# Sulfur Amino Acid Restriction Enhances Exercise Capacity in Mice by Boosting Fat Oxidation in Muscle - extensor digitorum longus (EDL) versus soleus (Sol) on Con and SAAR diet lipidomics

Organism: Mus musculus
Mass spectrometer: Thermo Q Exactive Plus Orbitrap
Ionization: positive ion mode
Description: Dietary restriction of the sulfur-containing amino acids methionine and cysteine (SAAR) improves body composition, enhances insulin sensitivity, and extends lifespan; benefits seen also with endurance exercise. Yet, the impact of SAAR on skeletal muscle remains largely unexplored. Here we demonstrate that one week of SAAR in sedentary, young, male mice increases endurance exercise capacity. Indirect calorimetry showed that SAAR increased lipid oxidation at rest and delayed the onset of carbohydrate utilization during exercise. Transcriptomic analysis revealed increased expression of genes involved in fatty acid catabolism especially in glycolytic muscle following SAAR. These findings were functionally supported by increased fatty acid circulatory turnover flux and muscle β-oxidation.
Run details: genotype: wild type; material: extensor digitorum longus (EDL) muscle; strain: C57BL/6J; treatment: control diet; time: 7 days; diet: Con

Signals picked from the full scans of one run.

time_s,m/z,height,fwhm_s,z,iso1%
534,322.167,7.4e5,8,-,-
534,391.357,6.4e5,13,-,-
534,315.232,6.0e5,28,-,-
534,579.369,4.2e5,8,-,-
535,409.367,1.2e6,27,1,25
535,355.263,7.6e5,53,1,29
535,337.252,7.4e5,13,-,-
535,333.278,6.3e5,24,-,-
535,275.258,3.9e5,7,-,-
537,337.191,6.4e5,8,-,-
538,584.473,1.2e6,13,1,28
538,311.200,4.9e5,10,-,-
538,920.513,4.7e5,35,-,-
538,844.497,3.3e5,66,-,-
540,323.294,2.8e6,11,1,22
540,313.215,1.2e6,14,1,17
540,878.539,6.3e5,49,1,51
540,337.310,5.7e5,31,-,-
540,265.195,4.3e5,10,-,-
540,399.308,3.2e5,13,-,-
541,442.389,2.1e6,23,-,-
541,690.457,1.3e6,11,1,38
541,394.352,1.1e6,11,-,-
541,822.549,7.4e5,25,1,56
541,297.278,7.3e5,51,1,20
541,524.467,7.0e5,18,1,37
541,259.169,6.9e5,13,-,-
541,338.269,6.2e5,10,-,-
541,343.224,4.8e5,10,-,-
541,554.478,4.5e5,102,1,38
541,251.179,4.3e5,14,-,-
542,704.436,2.7e6,10,1,38
542,251.047,8.8e5,10,-,-
542,494.457,6.0e5,25,1,33
542,709.392,5.7e5,8,1,55
542,298.274,3.8e5,8,-,-
542,750.442,3.8e5,8,-,-
542,695.412,3.4e5,11,-,-
544,464.313,2.0e6,10,1,25
544,508.472,7.7e5,28,1,37
544,608.392,6.0e5,16,1,30
544,512.431,5.9e5,117,1,33
544,438.394,4.0e5,18,-,-
545,540.447,1.4e6,16,1,30
545,277.213,1.3e6,8,-,-
545,357.278,1.2e6,21,1,22
547,255.231,6.0e5,13,-,-
547,822.500,4.3e5,10,1,52
547,355.331,3.5e5,8,-,-
548,393.336,6.3e5,21,1,27
548,418.331,6.1e5,10,1,27
548,376.320,5.5e5,21,-,-
548,337.346,5.0e5,10,-,-
548,348.289,4.6e5,14,-,-
548,390.336,3.7e5,28,-,-
548,341.208,3.6e5,10,-,-
548,444.404,3.2e5,14,-,-
549,325.213,1.4e6,13,1,20
549,402.336,1.1e6,15,1,27
549,333.315,6.2e5,15,1,25
549,324.232,3.2e5,10,-,-
551,362.186,2.8e6,10,1,21
551,263.237,2.6e6,30,1,20
551,427.389,6.6e5,10,-,-
551,450.430,5.8e5,11,1,28
551,562.326,4.2e5,10,-,-
552,420.331,1.4e6,10,1,21
552,566.345,1.2e6,15,1,34
552,804.489,6.0e5,11,1,58
552,443.392,5.9e5,23,-,-
552,791.560,3.4e5,10,2,99
552,502.410,3.4e5,13,-,-
554,496.421,1.7e6,14,1,28
554,421.367,1.6e6,24,1,29
554,425.287,4.7e5,10,-,-
554,280.263,3.9e5,13,-,-
554,413.208,3.2e5,8,-,-
555,269.247,1.5e6,10,1,18
555,315.174,1.3e6,10,1,25
555,389.268,5.5e5,10,-,-
555,480.405,4.7e5,13,-,-
555,769.546,4.4e5,8,2,82
555,506.384,3.9e5,13,-,-
556,452.446,2.6e6,8,1,32
556,259.242,1.6e6,14,1,21
556,363.206,7.3e5,11,-,-
556,422.347,4.5e5,10,-,-
556,345.206,3.6e5,6,-,-
556,253.158,3.3e5,10,-,-
558,375.323,2.5e6,10,1,20
558,370.367,1.4e6,10,1,27
558,398.399,1.1e6,10,1,24
558,697.645,8.5e5,10,1,41
558,426.430,8.0e5,10,1,37
558,379.284,6.5e5,11,-,-
558,403.284,5.5e5,13,-,-
558,747.534,5.1e5,10,2,76
558,311.200,3.4e5,7,-,-
559,295.263,1.1e6,35,1,20
559,300.289,1.1e6,8,1,21
559,253.195,6.5e5,24,-,-
559,712.454,4.5e5,10,1,39
559,321.182,3.8e5,8,-,-
559,304.263,3.6e5,7,-,-
561,405.334,1.8e6,10,1,22
561,550.387,1.3e6,10,1,31
561,365.341,9.2e5,14,1,24
561,482.457,9.0e5,14,1,35
561,740.599,8.2e5,17,1,25
561,504.306,5.3e5,8,-,-
561,425.398,4.9e5,11,-,-
561,347.331,4.8e5,11,-,-
561,428.409,4.0e5,8,-,-
561,642.515,3.5e5,7,-,-
561,726.470,3.4e5,10,-,-
562,452.394,1.9e6,13,-,-
562,468.441,8.3e5,24,1,37
562,816.719,6.7e5,10,1,62
562,725.520,5.2e5,11,2,68
562,696.526,4.2e5,22,-,-
562,490.374,3.9e5,13,-,-
563,496.472,2.4e6,11,1,33
563,510.488,2.3e6,11,1,30
563,522.488,1.5e6,13,1,34
563,417.284,7.0e5,10,-,-
563,405.372,5.5e5,15,-,-
563,516.390,4.5e5,10,-,-
563,832.635,4.5e5,8,1,44
563,582.458,3.5e5,10,-,-
563,439.267,3.3e5,11,-,-
565,440.410,1.9e6,13,1,30
565,341.305,1.6e6,11,1,22
565,253.252,1.4e6,11,1,19
565,524.504,9.1e5,14,1,30
565,277.213,8.4e5,8,-,-
565,703.508,6.6e5,8,2,67
565,257.190,5.3e5,14,-,-
565,277.252,4.8e5,61,-,-
565,538.364,3.3e5,17,-,-
565,471.274,3.2e5,8,-,-
565,552.380,3.2e5,13,-,-
566,720.468,2.6e6,10,1,40
566,465.275,1.2e6,10,1,33
566,435.383,4.2e5,17,-,-
566,598.489,3.7e5,8,-,-
566,351.362,3.5e5,8,-,-
568,445.365,6.5e5,15,1,29
568,552.499,6.0e5,17,1,35
568,495.441,3.7e5,15,-,-
568,514.447,3.2e5,92,-,-
569,347.258,1.1e6,10,1,21
569,386.305,6.5e5,10,-,-
569,681.494,6.3e5,10,2,75
569,788.609,5.6e5,10,1,42
569,725.424,5.0e5,11,1,42
569,652.500,5.0e5,19,1,37
569,331.164,4.8e5,10,-,-
569,437.399,4.1e5,29,-,-
569,488.270,4.0e5,8,-,-
569,736.410,3.5e5,7,-,-
569,542.478,3.4e5,62,-,-
569,710.394,3.3e5,7,-,-
569,632.392,3.2e5,8,-,-
570,679.418,2.6e6,7,1,40
570,654.332,1.6e6,8,1,35
570,739.596,1.6e6,18,-,-
570,637.305,1.5e6,8,1,37
570,315.253,1.2e6,8,1,16
570,852.538,1.2e6,27,1,47
570,595.376,1.1e6,7,1,42
570,307.203,1.0e6,13,1,19
570,475.376,7.4e5,13,1,24
570,347.294,5.8e5,126,1,23
570,325.156,4.9e5,8,-,-
570,453.395,4.8e5,24,-,-
570,756.541,4.7e5,8,1,47
570,337.235,4.7e5,8,-,-
570,930.571,3.7e5,43,-,-
570,310.282,3.3e5,34,-,-
570,804.538,3.3e5,24,1,55
570,479.409,3.2e5,42,-,-
572,267.211,2.6e6,11,1,20
572,376.318,2.3e6,7,1,24
572,354.336,1.6e6,15,1,22
572,336.326,1.4e6,10,1,23
572,408.368,1.2e6,11,-,-
572,413.323,7.3e5,10,-,-
572,391.341,6.8e5,11,-,-
572,806.505,5.7e5,14,1,49
572,659.482,5.7e5,10,2,71
572,278.245,5.7e5,7,-,-
572,269.190,5.6e5,25,-,-
572,453.441,5.5e5,15,-,-
572,349.271,4.6e5,25,-,-
572,493.425,4.2e5,17,-,-
572,874.521,4.1e5,8,-,-
572,423.214,4.0e5,32,-,-
572,924.521,4.0e5,10,-,-
572,659.288,3.9e5,7,-,-
572,538.432,3.5e5,8,-,-
